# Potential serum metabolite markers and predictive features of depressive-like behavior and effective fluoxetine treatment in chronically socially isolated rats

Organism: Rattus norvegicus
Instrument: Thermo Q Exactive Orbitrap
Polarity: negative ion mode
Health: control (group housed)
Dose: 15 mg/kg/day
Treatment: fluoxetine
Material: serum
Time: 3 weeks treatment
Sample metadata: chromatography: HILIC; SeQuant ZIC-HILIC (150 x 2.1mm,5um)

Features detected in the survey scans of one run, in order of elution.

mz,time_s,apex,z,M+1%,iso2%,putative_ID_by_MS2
90.028,504,1.2e6,-,-,-,
544.268,504,6.3e5,1,29,5,C26H43NO9P-
194.104,507,7.1e6,1,7,-,
344.135,507,5.9e5,1,17,-,
818.556,511,1.2e6,1,46,15,
778.561,511,1.0e6,1,45,12,
269.088,511,8.4e5,1,11,-,
155.011,514,1.7e6,1,6,3,
111.021,514,8.5e5,-,-,-,
315.093,514,6.1e5,-,-,-,
71.014,514,5.7e5,1,3,-,
135.031,517,1.1e7,-,-,-,
130.088,517,4.5e6,1,6,-,
215.033,517,3.2e6,1,6,29,
149.047,517,2.0e6,1,5,1,
61.988,517,2.0e6,-,-,-,
105.020,517,1.5e6,1,4,-,
242.052,517,7.8e5,1,9,-,
145.015,517,6.1e5,-,-,-,
157.038,520,8.7e7,1,4,1,
114.032,520,8.2e6,-,-,-,
97.005,520,2.4e6,-,-,-,
91.004,520,1.4e6,-,-,-,
112.053,520,1.1e6,-,-,-,
272.089,523,2.4e7,1,11,-,C10H14N3O6-
89.025,527,3.4e7,1,4,-,
226.084,527,1.1e7,-,-,-,
112.987,527,5.8e5,1,3,-,
130.088,530,2.3e6,-,-,-,
857.675,530,6.8e5,1,51,21,C48H94N2O8P-
167.022,537,6.5e7,1,6,-,
747.566,537,6.2e6,1,45,11,
256.094,537,4.4e6,1,10,-,
302.099,537,2.0e6,-,-,-,
139.052,537,1.8e6,-,-,-,
201.125,537,1.5e6,1,10,-,
516.267,537,9.8e5,-,-,-,
168.019,537,8.7e5,-,-,-,
745.550,537,8.5e5,1,45,-,C39H77N2O6P [M+HCOO]-
203.083,540,3.4e7,1,12,-,
407.172,540,5.4e6,-,-,-,C22H23N4O4-
224.024,540,3.6e6,-,-,-,
116.052,540,2.3e6,-,-,-,
383.146,540,1.6e6,-,-,-,
253.119,540,1.4e6,-,-,-,
170.998,540,1.0e6,-,-,-,
249.088,540,9.0e5,-,-,-,
300.039,540,9.0e5,1,7,4,
124.009,540,8.1e5,-,-,-,
142.067,540,6.8e5,1,8,6,
91.004,543,1.5e6,1,2,-,
568.363,546,3.4e7,1,29,6,LPC 18:0; C26H54NO7P [M+HCOO]-
588.331,546,3.2e7,1,33,6,
181.073,546,3.6e6,1,6,-,
612.331,546,3.0e6,-,-,-,
528.309,546,1.2e6,1,31,-,
614.347,546,1.2e6,-,-,-,
594.377,546,9.6e5,-,-,-,
227.078,546,8.2e5,-,-,-,
582.378,546,6.4e5,-,-,-,
564.331,550,2.5e7,1,29,-,LPC 18:2; C26H50NO7P [M+HCOO]-
566.347,550,1.3e7,1,30,-,LPC 18:1; C26H52NO7P [M+HCOO]-
554.346,550,2.5e6,1,30,-,
508.340,550,1.4e6,1,26,-,
62.705,550,1.3e6,-,-,-,
62.929,550,6.8e5,-,-,-,
506.325,550,6.0e5,1,26,-,
540.331,553,5.7e7,1,28,5,LPC 16:0; C24H50NO7P [M+HCOO]-
60.039,553,3.0e6,-,-,-,
148.045,553,2.6e6,-,-,-,
504.309,553,1.3e6,1,28,-,C25H47NO7P-
87.009,553,1.1e6,-,-,-,
556.318,553,8.2e5,1,34,28,
60.150,553,8.2e5,-,-,-,
530.302,556,2.1e7,1,26,30,
554.302,556,4.6e6,1,28,27,
480.309,556,3.8e6,1,26,4,
538.315,556,1.4e6,1,28,-,
526.315,556,1.3e6,1,28,-,
516.286,560,1.7e6,-,-,-,
558.333,560,1.4e6,1,38,33,
528.286,560,1.3e6,-,-,-,
132.869,560,6.9e5,-,-,-,
512.299,560,6.3e5,1,27,-,LPC 14:0; C22H46NO7P [M+HCOO]-
217.048,563,4.4e6,1,7,33,
269.125,563,2.2e6,-,-,-,
255.822,563,1.3e6,-,-,-,
502.270,563,1.2e6,-,-,-,C22H46NO7P [M+Cl]-
257.819,563,1.2e6,-,-,-,
181.073,563,6.7e5,-,-,-,
378.241,563,6.0e5,1,20,-,
160.843,566,1.7e7,-,-,-,
164.837,566,4.8e6,-,-,-,
516.322,566,1.3e6,-,-,-,
497.076,566,6.9e5,-,-,-,
278.055,570,3.8e6,-,-,-,
87.009,570,2.1e6,-,-,-,
215.034,573,5.4e8,1,7,33,
225.062,573,5.2e7,1,8,1,
179.057,573,4.2e7,1,7,1,
196.075,573,7.5e6,-,-,-,
161.047,573,5.1e6,1,6,-,
113.026,573,4.7e6,1,5,-,
146.083,573,4.7e6,-,-,-,
71.014,573,4.4e6,1,3,-,
119.036,573,4.3e6,1,4,-,
395.096,573,4.0e6,1,16,33,
101.025,573,3.0e6,-,-,-,
143.036,573,2.5e6,1,8,-,
217.019,573,1.4e6,-,-,-,
217.021,573,1.3e6,-,-,-,
131.036,573,1.1e6,-,-,-,
269.088,573,8.5e5,-,-,-,
89.025,576,4.4e7,1,0,-,
215.044,576,3.6e6,-,-,-,
215.042,576,2.3e6,-,-,-,
87.009,576,2.2e6,-,-,-,
91.004,576,1.3e6,-,-,-,
215.020,576,1.3e6,-,-,-,
289.069,576,8.7e5,-,-,-,
135.031,579,3.4e6,-,-,-,
259.130,579,2.4e6,1,12,-,
165.035,579,1.3e6,-,-,-,
116.073,579,1.0e6,-,-,-,
92.929,579,9.3e5,-,-,-,
94.926,579,6.8e5,-,-,-,
130.089,579,6.3e5,-,-,-,
292.140,579,6.0e5,-,-,-,
133.015,579,5.7e5,-,-,-,
245.043,582,1.3e6,-,-,-,
72.943,582,1.1e6,-,-,-,
525.034,582,5.8e5,-,-,-,
192.081,585,2.3e6,-,-,-,
262.013,585,8.1e5,2,30,-,
194.077,585,7.3e5,-,-,-,
70.946,589,2.6e6,-,-,-,
80.975,589,8.5e5,-,-,-,
462.989,592,8.8e5,1,40,63,
330.481,592,8.0e5,-,-,-,
354.986,592,6.9e5,-,-,-,
355.984,592,6.4e5,-,-,-,
140.977,595,4.0e6,-,-,-,
195.977,595,3.7e6,-,-,-,
142.974,595,3.5e6,-,-,-,
193.980,595,2.8e6,-,-,-,
72.943,595,2.5e6,-,-,-,
87.973,595,2.1e6,-,-,-,
197.974,595,1.8e6,-,-,-,
89.970,595,1.7e6,-,-,-,
257.819,595,1.3e6,-,-,-,
144.971,595,1.3e6,-,-,-,
255.822,595,1.2e6,-,-,-,
248.980,595,1.1e6,-,-,-,
301.983,595,9.7e5,-,-,-,
125.948,595,8.4e5,-,-,-,
303.980,595,7.8e5,-,-,-,
329.483,595,7.7e5,-,-,-,
123.951,595,7.4e5,-,-,-,
250.976,595,7.2e5,-,-,-,
328.484,595,6.6e5,-,-,-,
246.983,595,5.8e5,-,-,-,
160.843,598,5.5e7,-,-,-,
162.840,598,5.3e7,1,2,33,
197.809,598,3.4e7,1,2,48,
195.812,598,2.7e7,1,2,-,
134.896,598,5.1e6,-,-,-,
201.803,598,3.4e6,-,-,-,
158.848,598,3.4e6,-,-,-,
166.834,598,1.7e6,-,-,-,
193.816,598,1.5e6,-,-,-,
161.844,598,1.4e6,-,-,-,
153.870,598,1.3e6,-,-,-,
155.867,598,8.6e5,-,-,-,
82.972,598,7.3e5,-,-,-,
215.034,601,2.6e8,1,7,33,
152.049,601,1.3e7,-,-,-,
154.047,601,4.2e6,-,-,-,
178.065,601,3.1e6,-,-,-,
395.096,601,6.7e5,-,-,-,
217.022,601,6.2e5,-,-,-,
126.937,601,6.1e5,-,-,-,
180.067,605,2.2e7,1,10,-,
360.130,605,1.7e7,-,-,-,
162.078,605,6.4e6,1,7,-,
190.095,605,2.8e6,-,-,-,
225.062,608,2.4e8,1,8,2,
179.057,608,1.8e8,1,6,1,
89.025,608,7.5e7,1,3,1,
113.026,608,2.2e7,1,5,-,
71.014,608,2.1e7,1,3,-,
161.047,608,2.0e7,1,7,-,
119.036,608,1.9e7,1,4,-,
101.025,608,1.4e7,1,4,-,
143.036,608,1.1e7,1,7,-,
269.088,608,4.4e6,1,10,-,
87.009,608,4.2e6,1,3,2,
149.047,608,3.9e6,1,6,-,
131.036,608,3.9e6,-,-,-,
85.030,608,2.5e6,-,-,-,
182.047,608,1.9e6,-,-,-,
